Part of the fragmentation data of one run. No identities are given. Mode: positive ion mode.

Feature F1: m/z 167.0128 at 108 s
84.9597   100; 102.9703   60; 102.0219   58; 120.9808   27; 84.0114   20; 125.9536   17; 125.9863   16; 120.0325   8; 149.0234   7; 143.9968   7; 125.9640   5; 125.0379   5; 142.9669   5; 126.9554   4; 103.0252   3; 101.0251   3

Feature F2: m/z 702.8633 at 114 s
226.9514   100; 158.9641   19; 362.9256   10; 90.9766   9; 294.9390   2

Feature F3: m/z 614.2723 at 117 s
614.2722   100; 414.1566   25; 496.1621   16; 226.9517   14; 158.9642   7; 315.0640   6; 90.9767   6; 273.9458   3; 597.2438   2; 274.9424   2; 332.0668   2; 355.1435   2; 454.1528   2; 514.1715   2; 455.4873   2; 468.1666   2; 372.0535   2; 342.6982   2; 201.8447   1; 308.2694   1; 501.6819   1; 402.1154   1; 245.0720   1; 491.5351   1; 463.1915   1; 314.0566   1; 495.4330   1; 138.0020   1

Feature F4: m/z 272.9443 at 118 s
90.9767   100; 232.9288   39; 213.0872   23; 249.9364   21; 214.9174   21; 204.9570   21; 231.9265   19; 250.9386   18; 175.1190   16; 255.0835   15; 70.0651   11; 231.1076   10; 195.0766   10; 255.1450   5; 255.1088   4; 208.9551   4; 89.9678   3; 84.0808   3; 231.8987   3; 248.9128   3; 84.9596   3; 158.0921   2; 256.1165   2; 60.0558   2

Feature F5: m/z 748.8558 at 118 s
226.9516   100; 272.9445   58; 158.9642   30; 90.9767   18; 340.9315   12; 408.9200   9; 288.9220   8; 273.9466   5; 362.9263   3

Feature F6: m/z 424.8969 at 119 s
220.9344   100; 288.9218   45; 90.9766   39; 357.0446   4; 375.8690   2; 401.4084   2; 187.9317   2; 401.7945   2; 313.2484   2; 249.7848   2; 363.2395   2

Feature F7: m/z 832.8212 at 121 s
288.9218   100; 424.8972   17; 226.9514   12; 356.9088   11; 158.9642   5; 220.9343   4; 90.9766   4

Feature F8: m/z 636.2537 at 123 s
636.2542   100; 226.9513   18; 158.9639   7; 90.9767   6; 536.1544   4; 227.9552   4; 337.0470   3; 89.9679   2; 319.0361   2; 294.6904   2; 113.8676   2; 516.1462   2; 523.4367   2; 613.8781   2; 72.8751   2; 300.8540   2; 335.9833   2; 110.1112   2; 139.9623   2; 184.1949   2; 141.0214   2; 51.0447   1; 51.0807   1

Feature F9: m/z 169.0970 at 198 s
169.0946   100; 70.0651   30; 141.1022   5; 98.0600   3; 72.0444   1; 152.0705   1; 96.0807   1

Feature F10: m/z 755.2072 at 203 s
755.2098   100; 692.2159   16; 455.4791   4; 644.2067   3; 693.2200   3; 626.1946   3; 493.1063   2; 480.1094   2; 534.1483   2; 113.8683   2; 394.0370   2; 232.0953   2; 449.0949   2; 401.8117   2; 222.8773   2; 107.0465   2; 89.9707   2; 132.0215   2; 100.9127   1; 52.9425   1; 68.0229   1; 79.0967   1

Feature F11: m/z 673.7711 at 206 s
347.1105   100; 455.4687   12; 638.2703   12; 113.8662   10; 215.1336   9; 614.1685   8; 443.4966   8; 407.4250   8; 429.9861   8; 261.0991   8; 375.7594   7; 60.0556   7; 176.0669   7

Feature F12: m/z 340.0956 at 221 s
317.0805   100; 335.0908   55; 299.1090   19; 299.0702   12; 299.0464   9; 299.0914   8; 336.0941   7; 318.0847   3; 247.0521   3

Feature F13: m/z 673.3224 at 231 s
299.0915   100; 317.1018   46; 281.0809   23; 477.2039   10; 300.0947   5; 113.8697   3; 309.3426   3; 338.7939   3; 506.2229   3; 604.7593   3; 474.3565   3; 463.2484   2; 362.1519   2; 50.9212   2; 72.8756   2; 289.2340   2; 88.0006   2; 210.8073   2; 340.8004   2

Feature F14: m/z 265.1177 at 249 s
265.1161   100; 223.1077   98; 247.1076   13; 178.0863   8; 224.1114   7; 137.0789   6; 181.0761   4; 236.1475   4; 136.0755   3

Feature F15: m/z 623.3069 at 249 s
623.3077   100; 423.1918   68; 479.2183   18; 550.2554   14; 425.2072   11; 340.1186   7; 441.2022   6; 424.1987   6; 366.1325   4; 480.2250   4; 394.1651   4; 382.1379   3; 582.4850   3; 506.2024   3; 519.3524   3; 282.0052   3; 341.1018   3; 451.1858   3; 381.1557   3; 264.1204   3; 352.1186   3; 303.1029   3; 297.1127   3; 214.0070   3; 110.0152   3; 525.0293   3; 167.2097   3; 89.9692   3

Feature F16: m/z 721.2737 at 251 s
623.3077   100; 423.1914   22; 624.3117   16; 479.2192   12; 550.2533   5; 89.9702   3; 474.3829   3; 504.5261   3; 536.1167   3; 455.4851   3; 206.0445   3; 238.2279   3; 260.1967   3; 72.8752   3; 320.6725   2; 161.0954   2; 168.9736   2; 230.9604   2

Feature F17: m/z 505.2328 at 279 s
313.1068   100; 331.1171   47; 295.0962   18; 299.0624   7; 314.1106   6; 332.1217   3; 149.0452   3; 300.0635   2

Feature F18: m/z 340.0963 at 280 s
275.0702   100; 317.0804   46; 293.0806   44; 276.0735   34; 335.0908   25; 299.1100   21; 257.0593   17; 294.0843   12; 299.0912   11; 258.0632   6; 298.0857   6; 317.1286   5; 299.0709   2

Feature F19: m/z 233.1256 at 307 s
233.1284   100; 191.0588   12; 191.0230   10; 175.1119   7; 193.0969   7; 113.8654   6; 170.0962   6; 169.0170   6; 205.0752   6; 120.0808   6; 186.2096   5; 167.1258   5; 89.9670   4; 86.1048   4

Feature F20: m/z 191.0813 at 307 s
149.0233   100; 191.0814   75; 150.0267   21; 70.0652   17

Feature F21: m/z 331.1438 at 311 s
313.1068   100; 285.1121   49; 303.1224   29; 295.0963   19; 267.1016   12; 314.1105   8; 102.9701   3; 249.0909   3; 84.9597   3

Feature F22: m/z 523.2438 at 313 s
313.1071   100; 331.1175   38; 295.0967   21; 314.1107   6; 501.2045   5; 483.1973   4; 494.2153   4; 332.1216   3; 505.2347   2; 329.0793   2; 330.0825   2

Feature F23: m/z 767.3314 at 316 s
383.0789   100; 365.0682   88; 347.0575   15; 557.1943   10; 575.2057   8; 384.0828   5; 406.0960   3; 366.0716   3; 455.4582   3; 249.0932   2; 321.0744   2; 413.8588   2; 114.0592   2; 237.8701   2

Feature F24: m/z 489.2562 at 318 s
297.1294   100; 315.1398   62; 489.2570   15; 298.1313   10; 479.2717   8; 316.1420   6; 279.1196   6; 320.1458   3; 461.2605   3

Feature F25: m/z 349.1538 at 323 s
285.1119   100; 303.1225   58; 267.1012   25; 285.0901   13; 308.1282   12; 267.0792   11; 326.1379   7; 286.1153   7; 327.0839   6; 321.1331   5; 304.1259   5; 309.0731   5; 283.0741   5; 265.0840   3; 249.0900   2; 246.1330   2; 211.1435   2

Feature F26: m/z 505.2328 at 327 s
313.1068   100; 331.1171   44; 295.0965   22; 314.1111   7; 89.0596   4; 133.0860   4

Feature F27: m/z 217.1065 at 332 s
150.0774   100; 162.0773   92; 217.1057   12; 69.0699   5; 155.0702   5

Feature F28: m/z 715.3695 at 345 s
313.1067   100; 331.1176   44; 295.0962   22; 505.2346   4; 314.1102   3; 332.1207   3; 476.7749   2; 521.8766   2; 72.8760   2; 361.3556   2

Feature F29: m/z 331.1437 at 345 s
313.1066   100; 285.1119   75; 303.1225   40; 295.0960   17; 267.1016   16; 314.1101   10; 249.0910   5; 286.1161   2; 308.1283   2

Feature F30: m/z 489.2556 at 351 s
297.1292   100; 315.1396   71; 489.2559   19; 245.1280   16; 298.1320   14; 479.2723   11; 316.1420   9; 279.1191   7; 320.1445   3

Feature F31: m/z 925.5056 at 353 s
313.1065   100; 331.1158   33; 505.2337   24; 295.0966   9; 505.3311   7; 883.2707   6; 560.6851   6; 267.0147   5; 191.8878   5; 319.3395   5; 89.9698   5; 115.9105   5; 96.9104   4; 72.8746   4

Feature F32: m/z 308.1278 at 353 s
267.1110   100; 285.1121   52; 256.1149   28; 303.1227   24; 285.0896   19; 267.0796   10; 268.1136   8; 211.1443   7; 281.0581   3; 283.0739   3; 285.0538   3; 286.1158   3; 301.0850   3; 277.1019   2; 247.1097   2

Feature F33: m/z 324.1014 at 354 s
301.0856   100; 319.0966   32; 283.0745   28; 183.1128   12; 302.0893   12; 324.1007   10; 296.1972   10; 211.1442   2

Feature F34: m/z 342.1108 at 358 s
301.1410   100; 301.0859   97; 319.0960   28; 283.0749   15; 319.1234   11; 301.0615   8; 302.0900   8; 302.1447   7; 302.0563   6; 324.1230   5; 324.1024   2; 137.0686   2; 317.0583   2; 279.1177   2

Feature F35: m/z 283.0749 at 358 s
242.2476   100; 220.0287   25; 177.0885   22; 70.0652   11; 197.0120   10; 238.0389   8; 243.1132   8; 254.1296   7; 256.1451   7; 267.1123   6; 136.0219   6; 185.0712   5; 242.1000   5; 239.0814   5; 130.0654   5; 144.8375   4; 136.8912   4; 59.0488   4; 65.0555   3; 51.9597   3

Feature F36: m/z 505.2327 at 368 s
313.1067   100; 331.1170   35; 295.0961   22; 299.0619   4; 149.0449   4; 300.0631   3; 314.1108   3; 167.0555   3; 375.2628   3; 336.1234   3; 305.1506   3; 475.3905   3; 475.3582   2; 301.0594   2; 292.0522   2; 91.0573   2; 102.9704   2; 137.8295   2; 99.8737   2; 55.9142   2; 89.9698   2

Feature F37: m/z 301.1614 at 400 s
163.0724   100; 284.1393   37; 261.1231   35; 245.0781   35; 225.1090   15; 283.0753   13; 261.1097   13; 283.2750   12; 160.1698   10; 164.9122   10; 195.0987   9; 72.8744   9; 113.8669   9; 175.0861   9; 103.0576   9; 96.0717   9; 89.9690   7; 50.0779   7

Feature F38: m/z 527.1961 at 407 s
301.0859   100; 319.0963   40; 283.0753   16; 527.1964   13; 302.0894   6; 324.1020   3

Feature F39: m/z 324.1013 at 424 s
301.0857   100; 319.0961   42; 283.0745   16; 302.0891   8; 293.1335   8

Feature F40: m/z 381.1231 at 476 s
340.0961   100; 358.1063   31; 322.0859   23; 341.0965   14; 284.1390   13; 317.0582   5; 357.0725   2

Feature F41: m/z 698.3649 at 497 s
698.3647   100; 498.2504   31; 454.1537   9; 580.2543   9; 597.2781   7; 499.2549   6; 167.1175   5; 463.1902   5; 542.2187   5; 455.4738   5; 179.0176   5; 239.0950   5; 655.4199   5; 408.6526   5; 420.7265   4; 238.7974   4; 399.1556   4; 211.8228   4; 189.1693   4; 202.2180   4; 224.8147   4; 72.8745   4; 222.0854   4; 207.9484   3; 65.9567   3

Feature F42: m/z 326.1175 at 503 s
303.1013   100; 321.1117   51; 285.0906   17; 273.0944   12; 293.1331   11; 130.0652   9; 304.1045   8; 261.0549   5; 233.0362   4; 264.0896   2; 322.1149   2; 243.0878   2; 326.1191   2

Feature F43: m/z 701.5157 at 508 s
365.2791   100; 319.2334   68; 383.2899   59; 701.5161   31; 201.1233   27; 366.2826   11; 185.1283   11; 583.4053   8; 401.2389   7; 501.4004   6; 84.0806   5; 384.2936   5; 283.2739   4; 320.2361   4; 219.1334   3; 266.2477   2; 283.1286   2; 303.2377   2

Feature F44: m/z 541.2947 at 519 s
283.1512   100; 207.0989   92; 177.0883   72; 195.0989   20; 269.1355   19; 165.0882   14; 239.1249   8; 227.1249   6; 284.1549   6; 253.1404   6; 301.1621   5; 208.1024   5

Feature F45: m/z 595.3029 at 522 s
337.1588   100; 369.1852   58; 249.1070   32; 595.3030   7; 338.1623   7; 370.1886   5

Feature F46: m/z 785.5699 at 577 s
201.1234   100; 319.2337   62; 467.3485   52; 401.2396   36; 388.2918   29; 84.0808   17; 270.1812   13; 389.2950   11; 183.1128   10; 468.3520   7; 303.2393   6; 768.4440   5; 715.5309   5; 202.1271   5; 402.2426   4; 320.2374   4; 449.3382   4; 165.1022   4; 358.2688   4; 102.0914   4; 188.1757   4; 219.1337   4; 283.1291   3; 397.3055   3; 271.1851   3; 166.0863   3; 154.0864   3; 769.4503   3

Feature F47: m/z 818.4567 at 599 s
818.4575   100; 201.1235   25; 319.2344   6; 84.0809   3; 501.2406   3; 401.2399   3; 519.2510   2; 202.1272   2; 718.3571   1; 474.7664   1; 809.7513   1; 326.2203   1; 320.2376   1; 679.0426   1; 799.7245   1; 355.2212   1; 183.1132   1; 165.1023   1; 113.8708   1; 442.7172   1; 725.7439   1; 295.0356   1; 670.0816   1; 346.7424   1; 264.8955   1; 100.0394   1; 145.0098   1; 192.2195   1

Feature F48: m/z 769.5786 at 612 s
201.1232   100; 319.2336   63; 451.3531   41; 401.2394   39; 84.0808   13; 769.5794   13; 183.1128   8; 452.3567   5; 165.1023   4; 320.2371   4; 402.2427   4; 102.0913   4; 202.1269   3; 166.0862   3; 569.4631   3; 283.1287   3; 154.0862   3

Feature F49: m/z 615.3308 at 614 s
195.0990   100; 165.0884   59; 283.1515   36; 207.0990   30; 177.0885   26; 241.1408   13; 201.1236   10; 269.1359   10; 271.1514   9; 253.1410   7; 257.1356   5; 397.3068   4; 239.1255   4; 329.1927   3; 163.0729   3; 196.1027   3; 284.1554   3; 301.1625   2; 289.1623   2; 84.0808   2; 379.2951   2

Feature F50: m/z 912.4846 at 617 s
694.3599   100; 912.4862   96; 594.3439   71; 612.3536   70; 472.1624   67; 454.1510   45; 494.2430   42; 554.1669   37; 676.3500   35; 812.4709   29; 201.1235   21; 437.1516   20; 512.2543   15; 401.2401   14; 455.1585   14; 495.2499   13; 437.1250   12; 695.3651   12; 456.1664   6; 438.1320   6; 313.0844   6; 595.3459   6; 84.0808   5; 257.0580   5; 380.1643   5; 613.3570   5; 419.1385   5; 894.4708   5

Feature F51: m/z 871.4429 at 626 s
168.1018   100; 537.2218   67; 555.2321   36; 201.1233   27; 536.2209   23; 199.1079   19; 538.2260   12; 554.2336   12; 84.0807   11; 753.3336   11; 671.3292   10; 429.1034   10; 169.1054   9; 283.1520   9; 871.4385   6; 401.2400   5; 186.1127   5; 438.1901   5; 89.0596   4; 556.2358   4; 535.2235   4; 269.1353   3; 253.1405   3; 177.0885   3; 313.9921   3; 406.3824   3; 166.0866   3; 207.0992   3

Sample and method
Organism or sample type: Micromonospora chokoriensis
MS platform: Q Exactive
Preparation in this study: Bligh and Dyer liquid-liquid extraction of agar-grown cultures; dried lower layer reconstituted in methanol; LC-MS/MS on Q Exactive.
Sample: medium: A1 agar; extract: Bligh and Dyer extraction, lower layer, methanol reconstituted; method: Q Exactive
Project: Micromonospora DesFerrioxamines
Repository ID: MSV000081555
